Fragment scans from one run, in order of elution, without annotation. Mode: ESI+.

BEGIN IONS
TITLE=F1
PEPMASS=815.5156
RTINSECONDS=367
815.520 999
127.156 415
546.780 372
425.339 364
769.966 364
441.001 356
729.450 356
580.209 347
279.222 330
362.923 330
541.941 330
730.412 330
583.916 305
368.347 296
494.779 279
566.441 279
686.494 279
327.961 271
END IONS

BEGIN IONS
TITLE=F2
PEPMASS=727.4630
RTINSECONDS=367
727.458 999
641.345 51
384.125 49
344.172 46
571.659 44
714.769 44
206.067 43
229.091 42
659.603 41
203.075 39
326.776 39
273.133 38
245.141 38
725.172 38
244.122 37
413.265 37
510.176 37
518.563 37
END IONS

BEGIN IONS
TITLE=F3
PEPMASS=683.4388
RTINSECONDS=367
683.430 999
597.324 116
680.479 76
90.978 75
507.666 75
215.972 72
157.104 71
138.823 69
232.101 69
602.503 69
419.237 67
230.113 66
383.115 63
467.044 63
340.327 62
511.931 59
274.141 58
331.195 58
END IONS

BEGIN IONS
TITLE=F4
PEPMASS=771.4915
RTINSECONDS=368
771.492 999
681.326 159
375.082 145
297.138 137
271.169 135
550.772 130
665.402 127
394.366 124
393.300 116
135.076 114
380.230 114
60.058 108
488.662 108
538.121 108
462.392 106
493.231 106
646.349 106
376.281 103
END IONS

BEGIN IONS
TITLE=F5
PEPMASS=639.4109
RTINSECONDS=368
639.408 999
287.152 138
363.132 100
182.034 99
170.103 97
553.291 95
127.039 93
325.165 93
47.076 91
270.704 91
374.080 91
380.280 89
564.945 89
155.065 85
275.943 85
250.170 82
391.200 82
452.139 80
END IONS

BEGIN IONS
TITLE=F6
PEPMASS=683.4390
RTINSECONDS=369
683.433 999
597.319 68
155.067 51
199.096 39
243.116 39
271.145 31
347.165 31
171.057 30
491.734 28
557.326 28
188.066 27
557.295 27
290.998 25
430.788 25
213.106 24
227.131 24
201.069 23
419.143 23
END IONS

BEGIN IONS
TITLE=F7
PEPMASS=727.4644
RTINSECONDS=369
727.462 999
419.188 135
111.042 100
243.111 100
642.373 100
349.911 96
215.092 95
288.173 95
414.085 87
388.966 85
435.967 85
470.841 83
640.608 83
335.126 80
603.221 80
449.207 76
171.062 74
281.051 74
END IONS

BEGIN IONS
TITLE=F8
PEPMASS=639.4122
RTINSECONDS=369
639.405 999
553.290 137
361.193 91
155.066 64
158.963 64
517.676 63
279.209 62
199.097 56
125.058 53
170.085 52
184.894 49
430.259 49
359.215 47
212.940 46
259.112 46
302.153 46
227.113 44
301.122 44
END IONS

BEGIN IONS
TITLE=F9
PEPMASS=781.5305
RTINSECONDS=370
781.530 999
417.442 555
527.746 490
443.019 426
374.843 416
198.040 389
601.789 389
354.918 379
356.935 370
387.111 370
576.323 370
302.127 361
503.464 361
505.458 361
749.264 361
495.063 351
577.389 351
709.574 351
END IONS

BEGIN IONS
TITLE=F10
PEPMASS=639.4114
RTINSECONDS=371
639.407 999
553.297 110
287.141 73
361.186 54
142.060 37
253.068 37
301.133 37
271.154 36
279.053 36
156.073 35
271.084 35
274.134 34
375.197 34
303.147 34
362.186 34
214.121 33
391.183 32
273.103 29
END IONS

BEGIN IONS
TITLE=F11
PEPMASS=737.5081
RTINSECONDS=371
737.505 999
301.142 140
352.732 133
510.028 129
261.043 114
246.004 107
462.243 105
637.951 99
461.242 95
288.914 88
286.214 86
531.112 84
123.111 82
622.208 80
227.080 77
306.903 77
368.916 77
213.051 75
END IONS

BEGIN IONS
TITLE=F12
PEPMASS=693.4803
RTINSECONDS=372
693.470 999
301.135 149
419.185 131
225.105 108
134.066 101
300.138 99
234.073 94
371.141 88
668.867 85
154.896 81
174.095 74
690.484 74
177.054 72
336.180 72
431.945 72
446.863 72
437.801 71
666.378 71
END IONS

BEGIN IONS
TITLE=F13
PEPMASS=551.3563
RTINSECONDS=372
551.350 999
425.218 132
465.242 99
301.139 94
466.255 78
112.053 73
123.124 64
200.096 61
490.406 61
171.054 57
331.180 57
199.088 52
549.377 51
155.072 50
218.089 49
322.155 49
419.273 49
201.068 48
END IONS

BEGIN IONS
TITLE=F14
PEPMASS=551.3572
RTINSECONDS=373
551.352 999
465.246 104
156.075 64
186.079 63
466.245 60
301.137 56
188.059 56
199.090 53
302.137 47
340.738 44
80.077 42
128.132 42
158.096 40
271.153 40
381.994 39
510.333 39
532.204 39
425.220 38
END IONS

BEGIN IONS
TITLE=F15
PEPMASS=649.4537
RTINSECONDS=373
649.449 999
184.131 63
335.753 55
647.310 55
445.221 52
437.218 51
367.297 50
390.734 50
468.205 50
647.558 50
629.817 49
329.982 48
355.079 48
389.213 48
379.241 47
402.115 47
424.982 47
109.064 45
END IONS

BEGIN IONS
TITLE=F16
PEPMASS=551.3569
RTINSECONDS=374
551.351 999
465.244 113
127.037 78
303.139 65
287.147 63
156.074 60
115.959 52
425.212 52
243.122 46
426.218 46
215.093 46
216.106 44
114.900 43
234.768 42
256.126 42
491.760 42
505.793 40
164.948 39
END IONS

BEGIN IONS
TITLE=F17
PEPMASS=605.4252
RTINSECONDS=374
605.421 999
388.177 52
218.918 47
488.437 47
367.362 46
129.986 45
283.851 44
453.884 43
510.009 42
199.148 41
213.143 41
382.083 40
271.084 38
437.239 38
279.063 37
379.458 37
406.241 37
601.930 37
END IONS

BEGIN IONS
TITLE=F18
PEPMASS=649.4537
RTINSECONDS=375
647.457 999
572.830 910
350.149 838
452.833 838
139.069 820
360.871 803
398.118 803
444.008 803
251.121 767
419.200 767
273.837 731
217.927 695
286.143 695
412.357 695
454.898 678
324.219 660
502.999 660
251.181 642
END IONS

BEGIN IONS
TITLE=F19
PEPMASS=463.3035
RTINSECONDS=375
463.300 999
337.151 143
199.092 111
135.001 87
377.194 84
171.062 81
323.225 78
186.116 76
291.304 76
365.027 75
279.196 73
140.876 71
236.966 71
243.111 71
307.224 71
288.856 70
322.126 67
338.164 67
END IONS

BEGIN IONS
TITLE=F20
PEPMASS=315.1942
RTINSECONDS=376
227.116 999
125.158 597
203.145 586
262.047 576
119.083 554
159.935 532
196.826 532
173.106 521
188.107 521
217.032 521
243.031 521
272.058 521
159.077 510
286.153 510
128.060 500
146.097 489
157.069 478
208.063 467
END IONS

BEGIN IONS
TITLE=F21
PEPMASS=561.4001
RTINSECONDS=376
561.393 999
541.705 35
467.306 35
393.198 34
437.889 32
249.277 32
398.118 32
150.970 31
405.226 30
233.069 29
149.098 28
174.137 28
280.184 27
291.232 27
315.191 27
394.326 26
493.019 26
485.683 25
END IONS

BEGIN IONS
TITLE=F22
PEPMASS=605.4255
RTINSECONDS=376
315.190 999
245.074 168
513.576 136
132.078 133
187.114 128
519.302 126
366.839 121
172.050 116
253.930 116
317.123 116
246.856 113
294.991 111
303.974 111
295.179 109
437.239 109
468.658 106
429.099 104
375.243 101
END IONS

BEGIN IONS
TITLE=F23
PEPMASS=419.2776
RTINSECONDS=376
419.275 999
189.000 291
248.250 262
145.081 225
243.134 217
361.904 217
417.323 209
82.907 201
211.140 201
189.061 197
339.216 197
199.095 192
355.117 192
389.201 188
377.164 184
174.053 180
357.243 180
392.175 180
END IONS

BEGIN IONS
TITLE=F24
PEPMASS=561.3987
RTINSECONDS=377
561.398 999
159.010 149
520.700 136
297.245 103
545.943 101
431.101 94
119.079 92
295.121 92
512.102 88
377.166 86
444.986 83
281.088 81
339.212 81
220.899 79
325.270 79
150.098 77
505.292 77
518.282 77
END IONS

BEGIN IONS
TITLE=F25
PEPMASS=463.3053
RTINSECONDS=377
463.300 999
93.005 123
199.089 123
243.125 116
175.071 112
127.055 106
166.021 104
112.046 98
185.113 93
394.168 93
256.203 89
368.228 89
392.349 89
156.179 87
444.721 87
217.099 85
289.103 85
420.146 85
END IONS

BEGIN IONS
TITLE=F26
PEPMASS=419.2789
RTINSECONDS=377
419.273 999
163.110 174
293.125 164
159.025 148
125.053 140
301.788 140
397.213 137
141.988 135
159.066 130
314.248 124
314.361 119
415.248 119
171.000 116
379.190 111
336.223 108
161.095 103
229.151 100
394.291 100
END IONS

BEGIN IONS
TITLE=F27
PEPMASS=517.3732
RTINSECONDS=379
373.253 999
375.202 838
449.266 838
368.290 803
181.087 785
200.079 785
218.871 785
233.112 785
402.850 785
273.183 749
288.163 696
247.959 660
301.135 660
370.336 660
453.173 660
338.882 642
284.174 624
438.394 624
END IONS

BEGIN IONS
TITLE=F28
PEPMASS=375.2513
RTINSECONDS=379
375.248 999
123.118 521
352.799 487
134.092 452
234.196 427
159.121 410
369.368 410
251.166 401
345.706 401
119.083 384
248.103 367
311.294 359
140.147 350
249.109 324
302.200 324
368.348 324
149.020 307
194.122 299
END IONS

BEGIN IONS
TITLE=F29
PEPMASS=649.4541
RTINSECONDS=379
649.451 999
375.256 353
420.236 170
647.767 167
337.108 161
455.430 156
162.948 150
301.132 134
544.150 125
589.969 122
603.427 117
353.166 111
448.094 109
477.442 100
173.081 95
620.408 95
608.375 92
331.123 86
END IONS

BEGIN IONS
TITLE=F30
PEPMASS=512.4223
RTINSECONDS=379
509.321 999
185.113 509
441.257 411
296.199 382
353.813 343
498.310 343
272.246 333
319.193 333
391.845 333
211.057 313
239.178 313
492.798 313
414.256 304
304.853 284
398.198 264
454.237 255
405.279 235
327.100 225
END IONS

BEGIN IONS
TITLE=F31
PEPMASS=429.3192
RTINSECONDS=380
429.319 999
335.991 83
282.190 81
427.321 78
235.211 74
270.960 74
402.443 70
131.019 67
299.266 67
259.104 65
164.997 62
170.129 62
261.137 62
281.185 62
252.170 61
298.843 61
251.188 59
327.043 59
END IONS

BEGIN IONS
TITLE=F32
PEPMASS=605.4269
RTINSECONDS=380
605.421 999
292.743 163
432.844 163
383.221 157
321.937 148
360.207 137
414.839 134
332.167 131
378.931 128
390.908 128
134.011 123
584.115 123
163.105 120
185.081 120
465.145 117
202.095 114
384.680 114
394.999 114
END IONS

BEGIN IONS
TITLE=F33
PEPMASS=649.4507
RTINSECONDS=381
649.448 999
171.055 227
129.987 213
425.270 213
564.095 213
375.260 208
229.923 199
425.020 190
519.181 190
315.195 185
423.216 180
341.235 176
375.198 176
256.899 171
335.192 171
403.290 171
179.102 166
161.136 157
END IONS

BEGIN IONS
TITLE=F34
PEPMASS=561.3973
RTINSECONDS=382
561.393 999
270.750 138
177.108 135
250.148 135
261.185 130
392.361 127
229.010 122
380.168 122
479.236 119
137.133 116
245.087 111
337.097 106
422.177 106
331.181 103
354.926 103
481.351 100
281.957 97
291.151 92
END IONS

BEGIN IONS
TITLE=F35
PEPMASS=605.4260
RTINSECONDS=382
605.421 999
582.004 442
561.342 402
427.136 355
315.180 342
492.343 335
380.836 315
195.033 309
383.119 295
340.225 282
551.969 275
328.939 268
354.113 255
554.909 248
262.161 241
361.840 241
322.155 221
308.817 215
END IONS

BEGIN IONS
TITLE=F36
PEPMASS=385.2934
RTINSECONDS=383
385.291 999
117.076 233
171.091 228
189.025 224
199.789 224
97.010 211
343.153 207
234.897 202
301.053 202
249.918 198
95.086 185
124.978 185
338.154 185
311.242 181
268.176 177
193.944 172
317.946 172
65.992 168
END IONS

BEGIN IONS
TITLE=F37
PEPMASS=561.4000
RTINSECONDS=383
561.397 999
109.064 231
76.917 184
126.028 184
293.180 180
348.810 180
225.915 177
313.208 166
423.142 162
323.221 159
455.341 159
293.161 148
293.963 148
135.006 141
123.116 137
147.080 137
279.239 137
296.090 137
END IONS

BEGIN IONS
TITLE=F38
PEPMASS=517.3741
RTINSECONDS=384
517.371 999
335.031 141
336.965 121
140.093 119
291.121 119
237.172 117
253.915 112
454.997 112
330.106 110
370.363 105
313.825 103
284.207 101
496.499 101
243.159 99
410.836 99
185.111 94
205.858 94
259.162 94
END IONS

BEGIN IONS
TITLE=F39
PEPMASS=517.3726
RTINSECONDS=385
517.368 999
424.273 181
174.095 172
280.158 162
512.359 153
182.152 150
171.044 144
155.070 141
117.093 135
347.025 132
514.456 132
352.164 129
484.106 129
309.135 123
238.870 120
476.811 120
245.084 116
317.137 110
END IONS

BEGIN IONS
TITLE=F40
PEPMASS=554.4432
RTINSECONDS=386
340.320 999
283.258 954
123.116 480
341.326 458
284.269 281
115.035 205
554.435 195
551.340 164
366.325 154
161.994 152
110.102 149
203.764 142
292.995 137
102.093 131
406.201 129
251.147 119
340.419 119
115.963 114
END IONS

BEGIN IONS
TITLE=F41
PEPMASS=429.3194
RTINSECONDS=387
429.318 999
145.052 214
138.985 139
203.796 139
411.271 139
177.866 136
114.977 131
298.117 128
427.261 125
202.123 123
304.863 120
288.765 118
216.130 115
262.960 115
299.153 115
315.187 115
248.015 112
237.997 110
END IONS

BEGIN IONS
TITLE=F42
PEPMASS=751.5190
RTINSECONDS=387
751.516 999
710.407 78
102.093 54
504.666 52
709.361 48
129.987 47
487.335 47
560.875 47
179.081 46
647.058 45
711.355 43
525.408 41
301.125 40
378.188 40
287.734 39
185.170 37
349.175 34
538.112 34
END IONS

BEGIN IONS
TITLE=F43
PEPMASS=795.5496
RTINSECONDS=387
325.156 999
687.825 980
412.164 903
361.178 865
312.064 845
415.241 826
538.394 826
589.771 826
243.948 807
556.800 807
475.226 788
479.370 788
363.201 768
570.784 768
790.213 768
339.960 749
306.893 711
377.178 711
END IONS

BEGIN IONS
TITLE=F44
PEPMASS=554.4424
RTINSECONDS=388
340.316 999
283.258 757
122.106 646
440.839 565
281.185 525
168.939 494
384.227 484
102.103 464
369.249 464
185.048 454
300.290 444
455.167 434
260.898 414
117.956 404
506.250 383
128.099 373
210.080 333
439.098 333
END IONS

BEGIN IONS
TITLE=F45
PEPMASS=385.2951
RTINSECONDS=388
385.289 999
193.942 222
66.047 215
121.102 211
128.992 186
109.066 183
214.124 183
257.141 172
196.124 168
242.263 161
151.151 158
327.241 158
369.349 158
331.213 154
259.248 150
240.099 143
316.206 136
327.205 129
END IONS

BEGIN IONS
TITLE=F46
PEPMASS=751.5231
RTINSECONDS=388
751.517 999
367.084 65
710.388 54
569.302 52
358.350 46
746.967 46
97.106 44
671.460 41
597.564 40
680.220 40
738.554 40
297.135 38
416.044 38
743.256 38
749.612 38
513.270 37
158.968 36
156.954 36
END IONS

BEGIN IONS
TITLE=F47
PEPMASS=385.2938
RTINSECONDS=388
385.291 999
345.218 136
116.109 131
125.058 131
189.866 131
224.061 131
181.052 118
45.933 110
310.204 110
247.896 105
365.332 105
344.209 98
150.094 95
332.229 90
311.288 87
307.155 85
218.889 82
145.048 80
END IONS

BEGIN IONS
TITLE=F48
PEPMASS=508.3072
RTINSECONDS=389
338.243 999
220.167 975
235.192 752
462.292 680
177.123 596
236.189 572
339.257 536
463.307 500
339.244 415
221.168 367
267.185 367
197.047 355
128.954 337
248.161 325
137.094 313
138.088 313
268.183 301
272.170 295
END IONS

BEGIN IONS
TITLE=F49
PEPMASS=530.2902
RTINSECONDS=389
288.155 999
294.139 934
392.217 794
147.039 631
350.169 557
351.179 500
406.231 475
261.131 467
259.138 442
297.129 442
407.270 426
238.197 418
289.178 410
171.172 385
316.061 377
146.031 360
315.219 360
226.957 352
END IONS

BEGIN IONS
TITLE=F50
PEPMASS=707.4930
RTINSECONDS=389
707.491 999
576.826 52
244.841 50
445.230 47
694.770 47
679.224 46
340.243 45
525.296 45
225.021 44
300.901 44
203.893 43
329.116 43
644.777 42
219.060 41
375.788 41
609.775 41
364.180 40
200.124 38
END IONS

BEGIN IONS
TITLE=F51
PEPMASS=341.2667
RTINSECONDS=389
341.262 999
146.957 523
71.982 495
149.137 495
222.126 420
210.124 411
240.136 411
327.151 411
212.926 373
197.123 345
239.147 318
159.114 308
243.174 308
116.973 299
119.079 299
135.122 299
198.038 299
253.132 299
END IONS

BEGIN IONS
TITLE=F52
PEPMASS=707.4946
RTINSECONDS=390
707.488 999
214.920 35
686.047 32
448.389 29
645.424 29
498.990 28
704.584 28
520.011 27
332.105 26
374.227 26
355.065 26
242.889 25
168.058 24
221.139 24
438.840 24
659.685 24
645.889 24
704.985 24
END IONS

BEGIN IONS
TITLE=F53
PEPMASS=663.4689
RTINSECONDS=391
663.466 999
309.198 68
481.296 47
133.082 38
219.172 25
649.993 24
155.169 23
481.268 22
372.842 22
474.827 22
497.262 22
506.488 21
660.647 21
281.152 21
377.172 21
379.187 20
338.776 20
159.111 19
END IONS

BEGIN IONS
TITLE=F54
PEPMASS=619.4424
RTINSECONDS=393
619.439 999
437.233 41
435.248 29
599.360 21
309.204 17
375.737 17
376.320 16
448.545 16
363.811 15
186.005 15
130.996 14
529.828 14
617.436 14
251.011 13
606.712 13
238.765 13
156.947 13
329.853 13
END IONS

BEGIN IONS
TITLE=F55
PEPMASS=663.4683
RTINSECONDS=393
663.462 999
462.179 75
381.959 71
537.572 70
117.078 68
301.149 68
345.806 68
164.925 67
377.166 67
385.210 67
477.350 67
335.122 66
349.178 64
423.056 64
334.168 63
338.102 63
378.307 63
528.638 63
END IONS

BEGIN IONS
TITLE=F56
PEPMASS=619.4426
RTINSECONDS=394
619.438 999
437.235 39
617.417 35
481.285 33
279.053 30
496.942 30
200.865 28
362.798 28
310.923 28
473.505 28
562.379 28
301.159 27
188.093 25
346.031 25
339.293 25
123.118 24
158.968 24
281.155 24
END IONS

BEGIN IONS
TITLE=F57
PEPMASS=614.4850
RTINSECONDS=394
234.890 999
532.425 983
420.391 967
163.041 935
101.024 822
355.192 774
219.096 758
371.198 741
248.859 725
309.135 709
396.167 709
335.250 693
460.473 660
219.115 628
255.061 628
297.231 628
336.110 628
431.122 628
END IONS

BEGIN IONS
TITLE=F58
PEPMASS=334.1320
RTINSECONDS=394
266.126 999
225.090 663
238.097 625
290.103 587
214.089 579
281.157 496
227.128 427
262.055 427
260.056 404
149.061 397
239.122 389
128.006 366
240.262 366
269.164 359
229.145 351
283.134 351
147.078 343
143.015 336
END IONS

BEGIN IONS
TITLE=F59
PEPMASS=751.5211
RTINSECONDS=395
751.521 999
117.087 331
283.174 331
709.382 314
436.786 302
710.396 302
128.956 296
367.152 285
405.239 273
695.385 261
368.045 256
388.989 256
306.251 250
331.228 250
524.769 250
433.237 244
695.336 238
648.344 232
END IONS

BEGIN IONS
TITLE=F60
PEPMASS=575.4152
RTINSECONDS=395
575.409 999
393.208 64
394.222 27
397.654 26
365.229 24
530.172 23
379.299 23
310.207 22
417.511 22
446.781 22
570.894 21
224.028 20
545.571 20
129.996 20
479.004 20
512.211 20
502.719 19
206.052 19
END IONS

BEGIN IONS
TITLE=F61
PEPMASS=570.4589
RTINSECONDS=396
368.353 999
311.295 894
309.196 880
369.349 855
287.751 762
256.111 723
335.188 683
245.121 670
315.385 670
359.104 657
524.468 644
324.944 631
297.911 618
133.977 605
354.349 592
394.378 579
262.205 565
328.340 565
END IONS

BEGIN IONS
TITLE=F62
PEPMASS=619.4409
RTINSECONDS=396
168.895 999
307.182 999
161.116 979
261.104 979
617.358 938
364.218 897
364.823 816
617.397 816
241.105 795
309.195 795
534.655 795
564.406 795
338.688 775
361.174 775
375.822 775
429.302 775
299.897 754
275.910 714
END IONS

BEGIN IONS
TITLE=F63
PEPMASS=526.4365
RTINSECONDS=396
246.172 999
395.941 982
412.160 830
471.200 813
133.081 796
363.273 796
220.952 779
227.194 779
338.143 779
475.326 779
134.097 762
269.278 762
217.085 745
381.259 711
179.932 694
296.192 694
263.128 660
223.138 643
END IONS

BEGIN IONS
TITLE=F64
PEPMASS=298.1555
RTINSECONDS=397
242.093 999
136.050 832
298.153 743
107.047 696
196.071 460
123.055 434
119.084 398
199.064 309
232.927 309
198.127 303
255.090 293
95.036 277
149.032 277
285.134 277
96.042 267
185.113 256
196.115 256
171.068 251
END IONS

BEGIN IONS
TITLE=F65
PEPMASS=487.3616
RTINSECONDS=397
487.359 999
485.776 59
305.159 56
485.131 56
410.037 53
216.171 52
227.047 52
216.065 50
217.020 50
231.005 50
189.034 48
287.114 47
339.297 46
178.924 45
179.065 45
259.024 45
476.838 44
239.144 43
END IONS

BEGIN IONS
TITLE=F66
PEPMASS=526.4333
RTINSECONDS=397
208.931 999
143.089 796
244.959 796
177.113 734
102.091 718
257.001 718
156.939 702
366.284 702
216.110 687
332.308 671
244.162 656
121.094 640
465.286 640
403.002 624
367.866 593
369.276 578
133.082 562
308.107 562
END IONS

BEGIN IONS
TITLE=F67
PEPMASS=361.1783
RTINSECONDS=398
133.061 999
359.244 396
177.068 320
199.050 320
189.123 288
299.211 277
150.973 255
123.974 244
276.191 239
55.945 233
149.062 233
183.891 223
303.177 206
340.324 201
208.006 195
300.121 190
134.907 185
190.149 179
END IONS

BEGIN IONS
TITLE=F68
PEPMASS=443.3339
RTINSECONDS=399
443.333 999
372.185 71
352.157 65
95.086 62
372.020 59
163.146 57
274.744 55
320.179 53
343.161 53
133.061 52
179.142 52
276.102 52
367.050 52
405.908 52
157.101 51
336.852 51
184.164 49
282.064 48
END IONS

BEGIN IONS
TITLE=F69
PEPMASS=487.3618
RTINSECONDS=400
487.356 999
285.188 86
366.158 66
456.246 66
109.098 65
204.120 65
376.181 65
400.282 65
212.778 62
361.159 62
485.346 62
251.125 60
376.320 60
387.248 60
215.101 59
404.378 59
136.116 57
314.852 57
END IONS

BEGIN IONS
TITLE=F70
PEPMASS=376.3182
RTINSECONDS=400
159.115 999
156.098 447
119.088 394
133.066 379
208.115 363
333.049 340
136.070 333
322.259 325
160.123 318
140.137 310
299.810 310
321.173 310
187.026 303
189.132 303
285.157 303
230.923 280
374.384 280
143.084 272
END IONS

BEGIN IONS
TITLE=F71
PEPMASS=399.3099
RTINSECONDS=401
399.308 999
116.973 120
345.125 106
252.072 104
125.945 100
177.089 93
305.841 89
335.279 89
112.023 86
288.295 84
388.267 84
397.372 80
188.101 77
283.262 77
144.076 73
356.285 73
259.117 71
221.082 69
END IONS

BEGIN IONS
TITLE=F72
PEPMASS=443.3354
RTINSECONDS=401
443.335 999
114.082 67
257.195 63
215.180 61
282.836 61
108.079 60
276.949 59
416.210 56
189.165 55
52.009 54
233.146 54
176.007 53
232.214 53
87.934 52
144.059 52
167.118 52
175.018 52
249.132 52
END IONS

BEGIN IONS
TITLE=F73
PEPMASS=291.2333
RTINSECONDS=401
179.106 999
161.097 344
122.093 340
180.108 280
235.165 280
248.137 190
105.071 178
174.892 178
264.159 178
154.095 174
289.049 166
122.108 158
149.054 158
153.059 158
137.021 146
276.131 146
181.114 134
203.958 134
END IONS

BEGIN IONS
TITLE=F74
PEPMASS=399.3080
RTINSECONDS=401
399.307 999
148.986 105
366.329 105
319.111 88
177.167 87
267.098 82
237.929 78
233.094 77
310.116 77
196.132 75
218.189 75
356.296 73
329.235 72
331.173 70
384.312 70
313.113 68
360.800 68
290.211 67
END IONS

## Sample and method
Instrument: maXis
Study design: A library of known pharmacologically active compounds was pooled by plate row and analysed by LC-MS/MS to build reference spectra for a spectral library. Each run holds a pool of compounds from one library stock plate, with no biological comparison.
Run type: standard
Dose: 10 µM
Extract: methanol
Dataset: NIH Pharmacologically Active Library
